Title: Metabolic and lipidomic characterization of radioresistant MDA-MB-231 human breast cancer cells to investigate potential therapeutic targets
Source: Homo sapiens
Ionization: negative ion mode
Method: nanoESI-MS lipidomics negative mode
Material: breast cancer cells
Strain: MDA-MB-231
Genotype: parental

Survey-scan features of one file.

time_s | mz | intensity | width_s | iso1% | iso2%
43 | 610.9 | 6.2e3 | 16 | - | -
43 | 807.7 | 6.0e3 | 14 | - | -
43 | 864.5 | 4.2e3 | 5 | - | -
43 | 833.6 | 3.7e3 | 13 | - | -
43 | 591.1 | 3.4e3 | 7 | - | -
43 | 831.3 | 2.8e3 | 3 | - | -
43 | 639.4 | 2.7e3 | 2 | - | -
43 | 626.2 | 2.5e3 | 6 | - | -
43 | 1038.7 | 2.4e3 | 2 | - | -
43 | 606.8 | 4.9e3 | 8 | - | -
43 | 589.7 | 2.8e3 | 2 | - | -
43 | 779.5 | 2.2e3 | 5 | - | -
43 | 886.6 | 5.9e3 | 4 | - | -
43 | 567.0 | 4.3e3 | 7 | - | -
43 | 556.6 | 3.9e3 | 7 | - | -
43 | 835.2 | 3.5e3 | 3 | - | -
43 | 1065.7 | 3.0e3 | 15 | - | -
43 | 590.4 | 2.7e3 | 1 | - | -
43 | 833.9 | 2.4e3 | 3 | - | -
43 | 1012.6 | 2.2e3 | 6 | - | -
43 | 1034.6 | 2.2e3 | 5 | 86 | -
43 | 808.1 | 5.6e3 | 10 | - | -
43 | 807.4 | 4.6e3 | 1 | - | -
43 | 759.2 | 4.4e3 | 9 | - | -
43 | 790.3 | 3.6e3 | 1 | 68 | -
43 | 810.5 | 3.5e3 | 10 | - | -
43 | 508.1 | 2.6e3 | 6 | - | -
43 | 624.0 | 2.3e3 | 8 | - | -
43 | 1061.0 | 2.1e3 | 1 | - | -
43 | 589.0 | 4.4e3 | 9 | - | -
43 | 551.9 | 3.1e3 | 5 | - | -
43 | 632.6 | 2.6e3 | 4 | - | -
43 | 538.1 | 6.0e3 | 5 | - | -
43 | 607.7 | 4.7e3 | 6 | - | -
43 | 861.8 | 4.3e3 | 1 | - | -
43 | 888.6 | 3.9e3 | 8 | - | -
43 | 577.3 | 3.1e3 | 11 | - | -
43 | 576.2 | 3.1e3 | 3 | - | -
43 | 784.6 | 2.9e3 | 1 | - | -
43 | 749.6 | 2.8e3 | 10 | - | -
43 | 596.8 | 2.8e3 | 4 | - | -
43 | 774.3 | 2.6e3 | 3 | - | -
43 | 1062.0 | 2.4e3 | 1 | - | -
44 | 611.4 | 4.7e3 | 2 | - | -
44 | 579.0 | 3.5e3 | 7 | - | -
44 | 1066.9 | 3.1e3 | 2 | - | -
44 | 615.4 | 2.9e3 | 3 | - | -
44 | 838.5 | 2.2e3 | 6 | 66 | -
44 | 775.6 | 3.4e3 | 4 | - | -
44 | 766.7 | 2.8e3 | 2 | - | -
44 | 617.6 | 2.4e3 | 1 | - | -
44 | 778.3 | 2.3e3 | 1 | - | -
44 | 619.0 | 2.1e3 | 7 | - | -
44 | 789.6 | 5.7e3 | 1 | - | -
44 | 889.6 | 3.5e3 | 5 | 48 | -
44 | 1038.9 | 3.2e3 | 2 | - | -
44 | 832.5 | 3.0e3 | 4 | - | -
44 | 762.2 | 2.8e3 | 6 | - | -
44 | 883.6 | 2.6e3 | 4 | - | -
44 | 835.2 | 2.5e3 | 1 | - | -
44 | 1060.4 | 2.2e3 | 2 | - | -
44 | 888.2 | 2.1e3 | 2 | - | -
44 | 560.6 | 5.8e3 | 1 | - | -
44 | 718.6 | 4.1e3 | 3 | - | -
44 | 632.0 | 3.2e3 | 5 | - | -
44 | 746.5 | 2.3e3 | 4 | - | -
44 | 552.2 | 3.1e3 | 3 | - | -
44 | 512.1 | 3.0e3 | 14 | - | -
44 | 1037.6 | 2.4e3 | 5 | - | -
44 | 1013.4 | 2.3e3 | 5 | - | -
44 | 616.0 | 5.3e3 | 7 | - | -
44 | 590.1 | 4.7e3 | 11 | - | -
44 | 812.4 | 2.6e3 | 5 | - | -
44 | 748.9 | 2.6e3 | 1 | - | -
44 | 862.6 | 2.6e3 | 5 | - | -
44 | 745.6 | 2.2e3 | 3 | - | -
44 | 638.1 | 2.2e3 | 15 | - | -
44 | 511.1 | 5.5e3 | 10 | - | -
44 | 750.6 | 2.7e3 | 4 | - | -
44 | 648.1 | 2.2e3 | 1 | - | -
44 | 742.6 | 2.1e3 | 2 | - | -
44 | 783.5 | 3.1e3 | 5 | - | -
44 | 820.6 | 2.6e3 | 3 | - | -
44 | 837.6 | 2.1e3 | 1 | - | -
44 | 1087.8 | 2.1e3 | 2 | - | -
45 | 538.6 | 4.6e3 | 1 | - | -
45 | 633.0 | 3.8e3 | 5 | - | -
45 | 834.5 | 3.7e3 | 16 | - | -
45 | 719.6 | 2.9e3 | 3 | - | -
45 | 1068.2 | 2.8e3 | 1 | - | -
45 | 836.0 | 2.8e3 | 2 | - | -
45 | 811.5 | 2.7e3 | 6 | 78 | -
45 | 722.6 | 2.4e3 | 7 | - | -
45 | 838.5 | 2.3e3 | 6 | - | -
45 | 861.6 | 4.2e3 | 6 | - | -
45 | 818.4 | 4.0e3 | 5 | - | -
45 | 806.5 | 3.6e3 | 4 | - | -
45 | 507.1 | 2.9e3 | 11 | - | -
45 | 777.6 | 2.5e3 | 5 | - | -
45 | 789.6 | 5.3e3 | 2 | - | -
45 | 612.7 | 4.2e3 | 5 | - | -
45 | 832.1 | 2.9e3 | 20 | - | -
45 | 618.6 | 2.1e3 | 6 | - | -
45 | 1042.7 | 2.8e3 | 3 | 54 | -
45 | 792.4 | 2.6e3 | 9 | - | -
45 | 1041.0 | 2.3e3 | 6 | - | -
45 | 607.0 | 5.6e3 | 9 | - | -
45 | 509.3 | 5.6e3 | 5 | - | -
45 | 578.1 | 5.2e3 | 8 | - | -
45 | 596.1 | 4.8e3 | 4 | - | -
45 | 718.6 | 4.2e3 | 5 | - | -
45 | 776.6 | 3.3e3 | 4 | - | -
45 | 844.4 | 3.1e3 | 4 | - | -
45 | 600.1 | 3.0e3 | 10 | - | -
45 | 634.3 | 2.4e3 | 24 | - | -
45 | 623.1 | 2.3e3 | 6 | - | -
45 | 512.3 | 2.3e3 | 3 | - | -
45 | 610.0 | 5.2e3 | 6 | - | -
45 | 558.2 | 4.6e3 | 8 | - | -
45 | 615.7 | 3.3e3 | 1 | - | -
45 | 762.6 | 3.2e3 | 4 | - | -
45 | 1065.2 | 2.9e3 | 12 | - | -
45 | 592.7 | 2.7e3 | 2 | - | -
45 | 630.4 | 2.4e3 | 9 | - | -
45 | 773.6 | 2.3e3 | 7 | - | -
45 | 764.5 | 2.1e3 | 4 | - | -
45 | 632.3 | 3.3e3 | 11 | - | -
45 | 600.0 | 3.0e3 | 12 | - | -
45 | 635.0 | 2.9e3 | 11 | - | -
45 | 837.5 | 2.9e3 | 4 | - | -
45 | 617.0 | 2.8e3 | 10 | - | -
45 | 640.0 | 2.8e3 | 11 | 59 | -
45 | 598.0 | 2.7e3 | 8 | - | -
45 | 749.5 | 2.3e3 | 5 | 72 | -
45 | 819.7 | 2.2e3 | 2 | - | -
45 | 808.8 | 3.8e3 | 6 | - | -
45 | 569.3 | 3.1e3 | 7 | - | -
45 | 591.5 | 2.8e3 | 2 | - | -
46 | 556.9 | 4.7e3 | 3 | - | -
46 | 863.3 | 3.0e3 | 2 | - | -
46 | 790.1 | 2.9e3 | 3 | 58 | -
46 | 750.5 | 2.9e3 | 8 | - | -
46 | 783.7 | 2.7e3 | 1 | - | -
46 | 721.5 | 2.5e3 | 4 | - | -
46 | 810.4 | 3.3e3 | 16 | - | -
46 | 640.0 | 2.8e3 | 10 | - | -
46 | 631.9 | 2.7e3 | 1 | - | -
46 | 538.1 | 6.1e3 | 7 | - | -
46 | 759.6 | 5.8e3 | 7 | - | -
46 | 748.6 | 4.8e3 | 4 | - | -
46 | 588.5 | 3.7e3 | 5 | - | -
46 | 819.4 | 3.4e3 | 11 | - | -
46 | 613.9 | 3.1e3 | 4 | - | -
46 | 1040.6 | 3.0e3 | 12 | - | -
46 | 598.2 | 2.5e3 | 8 | - | -
46 | 634.0 | 2.3e3 | 4 | - | -
46 | 642.2 | 2.2e3 | 11 | - | -
46 | 539.1 | 5.9e3 | 7 | - | -
46 | 748.6 | 5.8e3 | 6 | - | -
46 | 588.8 | 4.0e3 | 6 | - | -
46 | 746.6 | 3.1e3 | 3 | - | -
46 | 776.7 | 2.8e3 | 2 | - | -
46 | 833.1 | 2.6e3 | 12 | - | -
46 | 523.0 | 2.1e3 | 8 | - | -
46 | 835.6 | 5.8e3 | 7 | - | -
46 | 550.1 | 3.7e3 | 9 | - | -
46 | 582.4 | 5.0e3 | 11 | - | -
46 | 784.0 | 4.2e3 | 12 | - | -
46 | 593.4 | 3.5e3 | 4 | - | -
46 | 617.9 | 3.3e3 | 4 | - | -
46 | 590.2 | 3.3e3 | 5 | - | -
46 | 533.2 | 3.0e3 | 8 | - | -
46 | 626.2 | 2.5e3 | 5 | - | -
46 | 637.1 | 2.4e3 | 6 | - | -
46 | 777.5 | 2.4e3 | 3 | - | -
46 | 635.8 | 2.1e3 | 4 | - | -
46 | 886.6 | 5.7e3 | 3 | - | -
46 | 580.8 | 3.2e3 | 9 | - | -
46 | 630.9 | 2.8e3 | 18 | - | -
46 | 613.0 | 4.8e3 | 12 | - | -
46 | 784.2 | 3.6e3 | 13 | - | -
46 | 834.6 | 3.6e3 | 7 | - | -
46 | 719.6 | 3.1e3 | 8 | - | -
46 | 1038.8 | 2.4e3 | 1 | - | -
46 | 592.6 | 2.4e3 | 1 | - | -
47 | 616.0 | 5.3e3 | 12 | - | -
47 | 889.6 | 3.5e3 | 6 | 43 | -
47 | 805.5 | 3.4e3 | 5 | - | -
47 | 648.3 | 2.2e3 | 10 | - | -
47 | 1069.4 | 2.1e3 | 13 | - | -
47 | 535.8 | 6.1e3 | 2 | - | -
47 | 592.2 | 4.6e3 | 7 | - | -
47 | 864.6 | 3.3e3 | 11 | - | -
47 | 640.3 | 3.3e3 | 3 | - | -
47 | 757.6 | 3.1e3 | 2 | - | -
47 | 549.3 | 2.8e3 | 4 | - | -
47 | 1063.5 | 2.7e3 | 9 | - | -
47 | 885.2 | 2.5e3 | 1 | - | -
47 | 568.2 | 5.8e3 | 7 | - | -
47 | 616.3 | 4.6e3 | 3 | - | -
